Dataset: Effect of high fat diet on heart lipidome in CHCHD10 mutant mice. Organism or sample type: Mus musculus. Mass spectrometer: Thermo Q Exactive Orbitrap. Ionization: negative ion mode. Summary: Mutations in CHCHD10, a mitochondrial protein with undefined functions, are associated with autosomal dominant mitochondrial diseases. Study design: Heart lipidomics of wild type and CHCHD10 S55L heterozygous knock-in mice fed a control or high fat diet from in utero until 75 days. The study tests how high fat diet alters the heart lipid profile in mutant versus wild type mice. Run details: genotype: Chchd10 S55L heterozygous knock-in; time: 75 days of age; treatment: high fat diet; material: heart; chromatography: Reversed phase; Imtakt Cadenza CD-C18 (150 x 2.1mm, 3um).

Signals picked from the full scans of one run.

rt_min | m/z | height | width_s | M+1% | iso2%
19.26 | 1584.133 | 1.5e5 | 9 | - | -
19.28 | 859.520 | 3.4e5 | 11 | - | -
19.28 | 858.505 | 3.0e5 | 8 | - | -
19.28 | 1566.089 | 2.7e5 | 13 | - | -
19.28 | 904.505 | 2.7e5 | 14 | - | -
19.28 | 922.475 | 1.3e5 | 7 | - | -
19.28 | 1589.163 | 1.2e5 | 6 | - | -
19.30 | 814.595 | 6.0e5 | 11 | 43 | -
19.30 | 676.513 | 5.0e5 | 8 | 38 | -
19.30 | 1338.074 | 2.8e5 | 6 | 97 | 48
19.30 | 910.523 | 1.8e5 | 7 | - | -
19.30 | 867.592 | 1.6e5 | 21 | - | -
19.30 | 1133.707 | 1.2e5 | 7 | 104 | -
19.30 | 822.565 | 1.0e5 | 16 | - | -
19.32 | 1580.165 | 4.6e5 | 7 | 85 | 65
19.32 | 1306.068 | 2.1e5 | 5 | - | -
19.32 | 966.584 | 1.5e5 | 12 | - | -
19.34 | 866.630 | 5.9e5 | 10 | 55 | -
19.34 | 899.614 | 4.9e5 | 9 | 65 | -
19.34 | 872.596 | 4.2e5 | 14 | - | -
19.34 | 822.600 | 2.9e5 | 7 | 73 | -
19.34 | 874.598 | 2.5e5 | 9 | - | -
19.36 | 805.583 | 4.0e5 | 16 | - | -
19.36 | 562.520 | 3.7e5 | 10 | 50 | -
19.36 | 926.612 | 1.2e5 | 8 | - | -
19.36 | 1259.752 | 1.0e5 | 18 | - | -
19.38 | 865.580 | 6.0e5 | 15 | 70 | -
19.38 | 1356.084 | 3.0e5 | 8 | 72 | 41
19.40 | 1578.148 | 2.6e5 | 9 | 117 | -
19.40 | 1265.812 | 2.3e5 | 12 | 77 | 47
19.40 | 803.577 | 1.8e5 | 8 | - | -
19.40 | 219.014 | 1.5e5 | 25 | - | -
19.42 | 876.518 | 3.1e5 | 10 | - | -
19.42 | 890.535 | 1.6e5 | 9 | 28 | -
19.42 | 850.511 | 1.1e5 | 7 | - | -
19.42 | 701.511 | 9.2e4 | 7 | - | -
19.42 | 633.885 | 8.3e4 | 18 | - | -
19.44 | 1560.100 | 4.3e5 | 12 | 111 | -
19.44 | 873.598 | 2.6e5 | 15 | - | -
19.44 | 922.513 | 2.5e5 | 10 | 51 | -
19.44 | 1584.100 | 2.1e5 | 9 | 106 | -
19.44 | 780.582 | 2.1e5 | 5 | - | -
19.44 | 979.488 | 1.6e5 | 8 | - | -
19.44 | 938.486 | 1.0e5 | 10 | - | -
19.44 | 758.564 | 7.1e4 | 9 | - | -
19.45 | 855.551 | 5.6e5 | 10 | 39 | -
19.45 | 762.544 | 5.6e5 | 10 | 53 | -
19.45 | 877.531 | 3.3e5 | 9 | 37 | -
19.45 | 928.533 | 2.2e5 | 9 | 70 | -
19.45 | 838.556 | 2.0e5 | 16 | - | -
19.45 | 979.638 | 1.6e5 | 6 | - | -
19.45 | 792.675 | 1.4e5 | 7 | - | -
19.45 | 791.959 | 1.4e5 | 10 | - | -
19.45 | 312.172 | 9.2e4 | 32 | - | -
19.45 | 925.595 | 8.1e4 | 13 | - | -
19.47 | 908.639 | 5.4e5 | 25 | - | -
19.47 | 891.598 | 5.2e5 | 9 | 60 | 21
19.47 | 1538.104 | 3.1e5 | 13 | 71 | -
19.47 | 858.525 | 1.0e5 | 10 | - | -
19.47 | 887.566 | 8.9e4 | 7 | - | -
19.47 | 940.486 | 8.4e4 | 8 | - | -
19.49 | 844.546 | 5.5e5 | 18 | 54 | -
19.49 | 756.554 | 5.2e5 | 12 | 54 | -
19.49 | 1281.843 | 2.1e5 | 8 | 69 | -
19.49 | 664.310 | 1.7e5 | 7 | - | -
19.49 | 831.554 | 1.5e5 | 8 | - | -
19.49 | 852.514 | 1.5e5 | 7 | - | -
19.49 | 853.530 | 1.4e5 | 5 | - | -
19.49 | 379.268 | 1.2e5 | 16 | - | -
19.49 | 738.545 | 1.1e5 | 7 | - | -
19.49 | 910.647 | 1.1e5 | 9 | - | -
19.49 | 635.882 | 9.2e4 | 7 | - | -
19.49 | 775.594 | 8.7e4 | 7 | - | -
19.49 | 851.518 | 7.9e4 | 6 | - | -
19.51 | 231.932 | 3.2e5 | 22 | - | -
19.51 | 899.580 | 1.2e5 | 7 | - | -
19.51 | 667.517 | 7.4e4 | 20 | - | -
19.53 | 864.611 | 4.3e5 | 9 | 50 | -
19.53 | 1543.091 | 1.2e5 | 7 | - | -
19.53 | 1238.647 | 9.8e4 | 6 | - | -
19.53 | 236.105 | 9.0e4 | 14 | - | -
19.53 | 1566.084 | 8.4e4 | 6 | 115 | -
19.53 | 309.171 | 6.3e4 | 7 | - | -
19.55 | 1520.105 | 5.4e5 | 9 | 76 | 52
19.55 | 813.540 | 4.3e5 | 9 | 56 | -
19.55 | 1494.091 | 2.3e5 | 9 | 115 | 51
19.55 | 894.623 | 2.1e5 | 8 | - | -
19.55 | 746.551 | 2.0e5 | 8 | - | -
19.55 | 634.881 | 1.8e5 | 16 | - | -
19.55 | 1525.083 | 1.5e5 | 5 | - | -
19.55 | 937.479 | 1.4e5 | 5 | - | -
19.55 | 1223.688 | 1.4e5 | 7 | 62 | -
19.55 | 296.437 | 1.2e5 | 8 | - | -
19.55 | 886.519 | 1.2e5 | 6 | - | -
19.55 | 296.688 | 9.6e4 | 10 | - | -
19.55 | 1269.686 | 9.2e4 | 5 | - | -
19.55 | 294.179 | 8.7e4 | 14 | - | -
19.55 | 592.364 | 8.1e4 | 8 | 87 | -
19.55 | 602.891 | 8.0e4 | 21 | - | -
19.57 | 1452.080 | 2.7e5 | 6 | 97 | 59
